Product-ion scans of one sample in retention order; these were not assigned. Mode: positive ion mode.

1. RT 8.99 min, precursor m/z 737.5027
idx,Product m/z,int
1,737.4998,100

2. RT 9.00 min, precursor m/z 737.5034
idx,Product m/z,int
1,583.1926,100

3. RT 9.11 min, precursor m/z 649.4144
idx,Product m/z,int
1,649.4116,100

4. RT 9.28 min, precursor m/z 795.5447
idx,Product m/z,int
1,795.5405,100
2,795.7229,3

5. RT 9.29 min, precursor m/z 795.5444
idx,Product m/z,int
1,795.5405,100

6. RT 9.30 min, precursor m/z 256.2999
idx,Product m/z,int
1,71.0851,1
2,85.1007,1
3,160.0297,1
4,184.0303,1
5,208.0299,1
6,212.0252,1
7,220.0302,1
8,226.0412,1
9,236.0247,1
10,240.0191,1
11,256.2990,100

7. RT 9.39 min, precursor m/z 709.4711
idx,Product m/z,int
1,707.4529,13
2,709.4675,100

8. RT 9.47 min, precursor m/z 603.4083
idx,Product m/z,int
1,561.3578,1
2,603.4058,100

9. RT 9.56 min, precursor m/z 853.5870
idx,Product m/z,int
1,853.5826,100

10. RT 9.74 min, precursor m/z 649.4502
idx,Product m/z,int
1,648.4385,6
2,649.4473,100

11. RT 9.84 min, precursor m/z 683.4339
idx,Product m/z,int
1,683.4310,100

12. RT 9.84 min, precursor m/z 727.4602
idx,Product m/z,int
1,727.4564,100
2,727.5652,3
3,727.6170,4

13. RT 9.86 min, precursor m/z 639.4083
idx,Product m/z,int
1,639.4053,100

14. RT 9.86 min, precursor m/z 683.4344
idx,Product m/z,int
1,683.4309,100
2,683.5307,3
3,683.5772,3

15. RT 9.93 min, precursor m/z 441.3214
idx,Product m/z,int
1,62.0110,3
2,89.0589,3
3,93.9757,2
4,97.0011,3
5,106.9672,3
6,121.0646,4
7,130.8686,3
8,133.0851,6
9,170.9509,3
10,177.0791,3
11,198.0711,3
12,228.2332,7
13,247.2041,5
14,249.2152,3
15,441.3217,100

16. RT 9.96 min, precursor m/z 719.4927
idx,Product m/z,int
1,678.4403,1
2,719.4886,100

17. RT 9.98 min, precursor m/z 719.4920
idx,Product m/z,int
1,677.4396,1
2,678.4428,1
3,719.4883,100

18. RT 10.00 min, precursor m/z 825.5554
idx,Product m/z,int
1,825.5508,100
2,825.7440,3

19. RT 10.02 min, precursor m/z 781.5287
idx,Product m/z,int
1,781.5250,100

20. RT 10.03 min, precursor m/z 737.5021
idx,Product m/z,int
1,737.4996,100
2,737.6139,3

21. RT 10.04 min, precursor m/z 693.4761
idx,Product m/z,int
1,693.4724,100
2,693.6215,3

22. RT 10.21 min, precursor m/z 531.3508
idx,Product m/z,int
1,531.3364,100
2,531.4529,6
3,531.4861,6

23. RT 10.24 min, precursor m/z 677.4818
idx,Product m/z,int
1,677.4788,100
2,677.5767,4
3,677.6234,4

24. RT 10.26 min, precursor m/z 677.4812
idx,Product m/z,int
1,677.4785,100

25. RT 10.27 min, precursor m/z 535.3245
idx,Product m/z,int
1,535.3225,100

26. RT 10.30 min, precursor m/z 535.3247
idx,Product m/z,int
1,534.2812,18
2,534.3937,6
3,535.3226,100

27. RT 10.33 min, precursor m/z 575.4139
idx,Product m/z,int
1,574.3699,1
2,575.4106,100

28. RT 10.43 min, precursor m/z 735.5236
idx,Product m/z,int
1,399.2999,1
2,735.5201,100

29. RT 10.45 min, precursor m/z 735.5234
idx,Product m/z,int
1,735.5199,100

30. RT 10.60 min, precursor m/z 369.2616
idx,Product m/z,int
1,368.4247,29
2,369.2605,100
3,369.2953,5
4,369.4268,9

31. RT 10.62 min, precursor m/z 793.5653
idx,Product m/z,int
1,793.5620,100
2,793.7452,3

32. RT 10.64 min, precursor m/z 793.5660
idx,Product m/z,int
1,793.5621,100

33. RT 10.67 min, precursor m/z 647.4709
idx,Product m/z,int
1,647.4678,100
2,647.6026,3

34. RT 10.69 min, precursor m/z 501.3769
idx,Product m/z,int
1,501.3746,100

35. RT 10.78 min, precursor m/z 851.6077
idx,Product m/z,int
1,851.6036,100

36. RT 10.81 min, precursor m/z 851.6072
idx,Product m/z,int
1,851.6035,100
2,851.7421,4
3,851.8077,4

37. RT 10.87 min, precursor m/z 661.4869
idx,Product m/z,int
1,661.4839,100

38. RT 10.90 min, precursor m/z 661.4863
idx,Product m/z,int
1,661.4835,100
2,661.6224,3

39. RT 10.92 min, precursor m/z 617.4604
idx,Product m/z,int
1,617.4573,100

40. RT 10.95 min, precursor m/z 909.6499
idx,Product m/z,int
1,909.6452,100
2,909.7968,5
3,909.8705,4

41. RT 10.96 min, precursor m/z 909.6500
idx,Product m/z,int
1,909.6451,100
2,909.7968,4
3,909.8696,4

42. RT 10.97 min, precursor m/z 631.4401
idx,Product m/z,int
1,631.4365,100

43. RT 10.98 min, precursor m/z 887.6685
idx,Product m/z,int
1,57.9908,45
2,57.9945,49
3,59.8983,46
4,64.0376,45
5,97.0848,55
6,113.1406,56
7,117.0595,47
8,124.0981,54
9,178.9745,58
10,227.7711,52
11,228.9693,58
12,301.2901,56
13,352.1407,61
14,387.2200,60
15,431.3849,57
16,491.0193,58
17,515.4540,100
18,644.3941,65
19,755.1650,90
20,782.3560,56
21,820.8689,60
22,851.3693,62

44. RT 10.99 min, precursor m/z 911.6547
idx,Product m/z,int
1,909.6450,100
2,909.7967,5
3,909.8701,4
4,911.6511,54

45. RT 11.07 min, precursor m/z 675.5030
idx,Product m/z,int
1,675.4994,100

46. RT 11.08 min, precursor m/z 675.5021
idx,Product m/z,int
1,675.4996,100

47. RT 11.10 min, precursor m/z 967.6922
idx,Product m/z,int
1,967.6868,100
2,967.8561,4
3,967.9332,4

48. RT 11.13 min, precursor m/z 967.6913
idx,Product m/z,int
1,967.6869,100
2,967.8522,5
3,967.9326,4

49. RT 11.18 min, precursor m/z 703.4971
idx,Product m/z,int
1,703.4939,100

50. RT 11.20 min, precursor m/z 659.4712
idx,Product m/z,int
1,659.4680,100
2,659.6068,3

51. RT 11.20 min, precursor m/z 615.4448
idx,Product m/z,int
1,615.4421,100

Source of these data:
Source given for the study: environmental samples
Mass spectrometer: LTQ Orbitrap Elite
Preparation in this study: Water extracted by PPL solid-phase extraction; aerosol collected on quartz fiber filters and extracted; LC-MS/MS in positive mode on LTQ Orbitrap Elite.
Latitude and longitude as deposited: 32.55 N, 117.08 W
Method: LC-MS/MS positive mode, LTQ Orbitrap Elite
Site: Tijuana River
Material: seawater or river water
Extract: PPL solid-phase extraction
Setting: river water (Tijuana River)
Project: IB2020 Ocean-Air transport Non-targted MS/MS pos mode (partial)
